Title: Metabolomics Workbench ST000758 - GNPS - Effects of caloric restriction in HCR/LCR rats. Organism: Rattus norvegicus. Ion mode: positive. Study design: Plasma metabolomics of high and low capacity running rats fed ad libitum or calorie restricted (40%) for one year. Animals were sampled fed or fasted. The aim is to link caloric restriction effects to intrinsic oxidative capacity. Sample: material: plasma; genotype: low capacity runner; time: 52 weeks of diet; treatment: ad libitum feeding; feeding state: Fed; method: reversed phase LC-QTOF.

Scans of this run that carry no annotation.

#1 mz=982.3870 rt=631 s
S [40-100%]	982.3906
M [10-40%]	88.1138
W [0-10%]	965.7297 / 923.2966 / 369.3525 / 965.6957 / 965.7585 / 603.5443 / 964.7518 / 601.5156 / 922.7441 / 965.7869 / 923.3319 / 923.2620 / 657.4758

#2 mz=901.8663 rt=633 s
S [40-100%]	604.5354 / 602.5197 / 603.5319 / 600.5043 / 884.7739 / 601.5166
M [10-40%]	599.5007 / 606.5486 / 628.5343
W [0-10%]	578.5196 / 605.5451 / 866.7618 / 577.5157 / 627.5323 / 898.9016 / 576.5026 / 263.2367 / 580.5340

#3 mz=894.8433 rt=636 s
S [40-100%]	894.8395
M [10-40%]	88.1132
W [0-10%]	859.7042 / 829.6535 / 877.7429 / 877.7140 / 847.6442 / 859.6812 / 877.6817 / 834.7481 / 847.6703 / 578.5372 / 59.0626 / 877.8573

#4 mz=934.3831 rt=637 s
S [40-100%]	934.3757 / 629.9177
M [10-40%]	613.8901 / 102.1284
W [0-10%]	628.9111 / 630.9251 / 612.8768 / 605.5396 / 614.8875 / 597.8568 / 931.3587 / 581.2239 / 60.0824 / 577.5248 / 630.9535 / 693.3618 / 653.5503 / 653.5623

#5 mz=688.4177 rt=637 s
S [40-100%]	369.3533
M [10-40%]	370.3506
W [0-10%]	219.1997 / 415.2332 / 397.2266

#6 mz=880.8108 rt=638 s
S [40-100%]	880.8129
M [10-40%]	579.5269 / 580.5284 / 581.5334
W [0-10%]	577.5160 / 606.5419 / 607.5459 / 578.5198 / 605.5414 / 603.5316 / 575.5048 / 582.5451 / 604.5389 / 583.5417 / 863.7812 / 876.8005 / 265.2542 / 576.5008

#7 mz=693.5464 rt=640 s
S [40-100%]	371.3590 / 370.3553 / 372.3623
M [10-40%]	369.3530
W [0-10%]	676.6005 / 162.1374 / 147.1164 / 161.1330 / 693.5374 / 163.1427 / 135.1162 / 243.2124 / 244.2163 / 175.1449 / 149.1307 / 148.1195 / 288.2767 / 370.9521

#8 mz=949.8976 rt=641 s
S [40-100%]	645.9478 / 613.8879 / 949.8865
M [10-40%]	644.9419 / 612.8836
W [0-10%]	646.9464 / 614.8937 / 88.1133 / 102.1292 / 643.9338 / 830.7126 / 643.8802 / 89.1164 / 611.8963

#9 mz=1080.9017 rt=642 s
S [40-100%]	391.2837
M [10-40%]	369.3536 / 690.6149
W [0-10%]	149.0240 / 279.1608 / 184.0738 / 408.3124 / 261.1472 / 167.0348 / 1045.8481 / 1063.8879 / 1045.9402 / 1045.9095 / 907.7842 / 195.0359 / 113.1336 / 1063.9464

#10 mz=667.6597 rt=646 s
S [40-100%]	370.3548 / 369.3514
W [0-10%]	161.1327 / 147.1169 / 243.2098 / 135.1172 / 175.1479 / 233.2253 / 259.2422 / 215.1789 / 244.2140 / 287.2739 / 149.1326 / 257.2265 / 162.1360 / 203.1793 / 288.2763 / 189.1639

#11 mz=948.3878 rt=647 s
S [40-100%]	88.1137 / 948.3900
M [10-40%]	644.9370 / 643.9357 / 829.7057 / 612.8759 / 933.8012
W [0-10%]	930.9247 / 613.8899 / 612.9047 / 642.9316 / 611.8666 / 603.5435 / 102.1284 / 369.3539 / 612.8452 / 102.1337 / 912.9179

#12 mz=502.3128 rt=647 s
S [40-100%]	502.3148 / 88.1136
M [10-40%]	485.3464 / 467.4084 / 467.4298

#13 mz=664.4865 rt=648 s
S [40-100%]	369.3547 / 496.2751 / 647.5648
M [10-40%]	647.5350 / 495.2685 / 140.9617
W [0-10%]	647.6672 / 243.2096

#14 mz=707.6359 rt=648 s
S [40-100%]	707.6405
M [10-40%]	385.3745 / 59.0637 / 384.3717 / 383.3664 / 386.3887 / 690.7195 / 370.3524
W [0-10%]	690.7303 / 369.3581 / 690.5987 / 311.2580 / 244.2110 / 215.1787 / 690.4819 / 259.2491 / 386.3582 / 369.0869

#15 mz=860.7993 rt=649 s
S [40-100%]	860.7899 / 563.5391
M [10-40%]	561.5213 / 587.5391 / 843.7693
W [0-10%]	601.5222 / 565.5536 / 575.4984 / 559.5062 / 589.5530 / 573.4905 / 369.3468 / 603.5479 / 759.5715 / 603.5072 / 603.5294 / 825.8342

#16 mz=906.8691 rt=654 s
S [40-100%]	607.5571 / 605.5408 / 606.5509 / 604.5354
M [10-40%]	633.5740 / 577.5156 / 609.5716 / 603.5328 / 608.5700 / 632.5684
W [0-10%]	579.5243 / 578.5191 / 576.5038 / 889.8169 / 631.5593 / 575.4978

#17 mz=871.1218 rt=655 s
S [40-100%]	582.5413 / 581.5380 / 583.5449
M [10-40%]	580.5338
W [0-10%]	579.5330 / 601.5104 / 254.2537

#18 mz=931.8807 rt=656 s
S [40-100%]	634.5816 / 632.5665 / 602.5197 / 604.5364 / 630.5505 / 633.5779
M [10-40%]	631.5630 / 603.5319 / 601.5170 / 914.8190 / 629.5469 / 658.5824 / 576.5034
W [0-10%]	657.5804 / 636.6005 / 575.4993 / 606.5510 / 660.6002

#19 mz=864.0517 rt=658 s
S [40-100%]	564.5427 / 566.5588 / 590.5594 / 563.5372
M [10-40%]	565.5579 / 846.7986 / 562.5258 / 604.5402 / 589.5576 / 561.5211
W [0-10%]	578.5259 / 603.5339 / 576.5074 / 592.5795 / 577.5179 / 536.5054 / 846.7284 / 535.5092

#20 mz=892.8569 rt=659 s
S [40-100%]	593.5494 / 591.5336 / 619.5638 / 605.5494 / 577.5193
M [10-40%]	579.5342 / 565.5173 / 621.5821
W [0-10%]	857.7072 / 633.5774 / 607.5620 / 549.4872 / 563.5007 / 845.6719 / 827.6578 / 647.5958 / 635.5946 / 875.7218

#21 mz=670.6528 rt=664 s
S [40-100%]	370.3543 / 371.3577 / 369.3515
W [0-10%]	161.1328 / 147.1181 / 148.1196 / 244.2118 / 287.2753 / 260.2477 / 258.2292 / 162.1396 / 220.2185 / 135.1158 / 175.1461 / 247.2424 / 190.1676 / 136.1215 / 149.1321

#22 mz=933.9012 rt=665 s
S [40-100%]	634.5830 / 632.5673 / 606.5519 / 660.5976 / 633.5793
M [10-40%]	604.5360 / 605.5486 / 578.5200 / 636.5983 / 631.5637 / 659.5950 / 603.5328 / 577.5162 / 576.5021 / 635.5970
W [0-10%]	916.8378 / 662.6123 / 575.5001

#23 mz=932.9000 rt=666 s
S [40-100%]	633.5806 / 659.5947 / 631.5652 / 635.5947 / 605.5488 / 603.5328
M [10-40%]	575.5028 / 577.5173 / 661.6099
W [0-10%]	549.4878 / 915.8352 / 687.6274 / 929.8723 / 547.4681 / 607.5652

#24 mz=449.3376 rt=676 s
S [40-100%]	449.3394 / 59.0633
W [0-10%]	102.1263

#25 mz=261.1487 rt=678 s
S [40-100%]	98.9757
M [10-40%]	140.9991 / 99.9796 / 98.9900 / 140.0000 / 69.0741
W [0-10%]	143.0544

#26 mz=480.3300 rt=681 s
S [40-100%]	88.1132
M [10-40%]	89.1158
W [0-10%]	480.3357 / 463.3621 / 90.1226 / 102.1293 / 223.0621 / 445.3638 / 372.9702 / 445.3444 / 177.0902 / 90.0932

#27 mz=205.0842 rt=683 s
S [40-100%]	163.9702 / 169.9656 / 118.0881 / 145.0564 / 119.9830
M [10-40%]	122.9436 / 188.0916 / 170.9702 / 149.1090 / 127.9544 / 145.9685 / 186.9983 / 187.9711 / 170.0898 / 170.1234 / 149.0256 / 63.9309 / 128.9571

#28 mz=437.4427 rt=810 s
S [40-100%]	88.1136 / 256.9648 / 437.4474
M [10-40%]	274.9748 / 377.2421 / 350.3421 / 420.3206
W [0-10%]	149.0240 / 316.9908 / 102.1303 / 377.1847 / 323.1264 / 377.1319 / 420.3034 / 317.0261 / 377.1944 / 59.0632 / 420.3616

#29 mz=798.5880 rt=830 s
S [40-100%]	391.2841
M [10-40%]	798.5841 / 149.0235
W [0-10%]	279.1601 / 167.0351 / 261.1486 / 408.3087 / 113.1328 / 780.5487

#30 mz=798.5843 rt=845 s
S [40-100%]	391.2841
M [10-40%]	149.0233 / 798.5826
W [0-10%]	279.1591 / 167.0338 / 261.1483 / 408.3087 / 113.1337 / 390.0413

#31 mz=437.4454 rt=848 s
S [40-100%]	88.1132 / 256.9624 / 437.4489
M [10-40%]	274.9768 / 149.0227 / 377.2458 / 316.9860 / 420.3223 / 350.3414
W [0-10%]	377.2016 / 402.3444 / 102.1294 / 150.0250 / 334.9919 / 323.1200 / 377.1266 / 420.3472 / 395.1321

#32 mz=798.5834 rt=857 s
S [40-100%]	391.2829
M [10-40%]	149.0231 / 798.5845 / 279.1591
W [0-10%]	167.0340 / 408.3094 / 261.1497 / 113.1339

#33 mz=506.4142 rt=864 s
S [40-100%]	116.1437 / 506.4214
M [10-40%]	88.1130
W [0-10%]	102.1296 / 74.0967

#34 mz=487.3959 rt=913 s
S [40-100%]	88.1138 / 357.0485 / 487.3989 / 339.0372 / 296.9835
M [10-40%]	315.0076 / 427.1571 / 427.2549 / 401.0418 / 357.0650
W [0-10%]	97.0785 / 427.0128 / 102.1298 / 149.0205 / 253.0665 / 236.9725

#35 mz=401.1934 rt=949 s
S [40-100%]	401.1938
M [10-40%]	88.1137
W [0-10%]	383.3287 / 341.0915 / 289.0686 / 89.1162 / 296.9579 / 365.3167 / 280.9259 / 227.0637 / 59.0634 / 240.2330 / 340.9761 / 175.1113 / 269.1080 / 128.9531 / 341.0276 / 340.9632

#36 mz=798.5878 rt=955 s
S [40-100%]	391.2839
M [10-40%]	149.0240 / 798.5859
W [0-10%]	279.1602 / 167.0345 / 408.3109 / 261.1485 / 113.1341

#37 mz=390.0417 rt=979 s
S [40-100%]	355.2884 / 373.3112
M [10-40%]	88.1136 / 355.0688 / 263.2382 / 181.0181 / 223.0654 / 102.1297 / 303.9747 / 373.2576 / 149.0455
W [0-10%]	294.9078 / 357.0631 / 357.0765 / 355.2444 / 239.0670 / 276.8936 / 330.2469

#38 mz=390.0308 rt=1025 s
S [40-100%]	355.2829 / 373.3094 / 88.1133
M [10-40%]	355.2458 / 181.0164 / 102.1294 / 276.8982 / 346.0184 / 303.9823 / 263.2355 / 355.0666 / 355.0807 / 266.9969 / 349.0597 / 128.9523 / 117.0721 / 294.9026 / 149.0439

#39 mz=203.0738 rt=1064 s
S [40-100%]	101.0097 / 82.9992 / 143.0560
M [10-40%]	161.0658 / 119.0195 / 143.0206 / 203.0758 / 161.0306
W [0-10%]	185.0963 / 101.9510 / 161.9691 / 111.0049 / 186.1135 / 161.0959 / 102.9543 / 168.1018 / 129.0691 / 130.9607

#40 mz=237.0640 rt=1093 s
S [40-100%]	98.9761 / 158.9957
M [10-40%]	159.0329 / 177.0081 / 219.0538
W [0-10%]	177.0431 / 116.9859 / 219.0160 / 219.0925 / 117.0251 / 56.9683 / 54.9890 / 195.0359 / 219.1743 / 157.0508 / 195.0298 / 177.0767 / 116.9635

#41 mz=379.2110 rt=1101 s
S [40-100%]	214.9538
M [10-40%]	256.9641 / 149.0238 / 258.9563 / 232.9656 / 172.9434 / 275.0107 / 274.9744
W [0-10%]	276.9608 / 257.0027 / 154.9323 / 196.9439 / 319.0022 / 379.2063 / 337.0145 / 292.9875 / 319.1530 / 319.0247
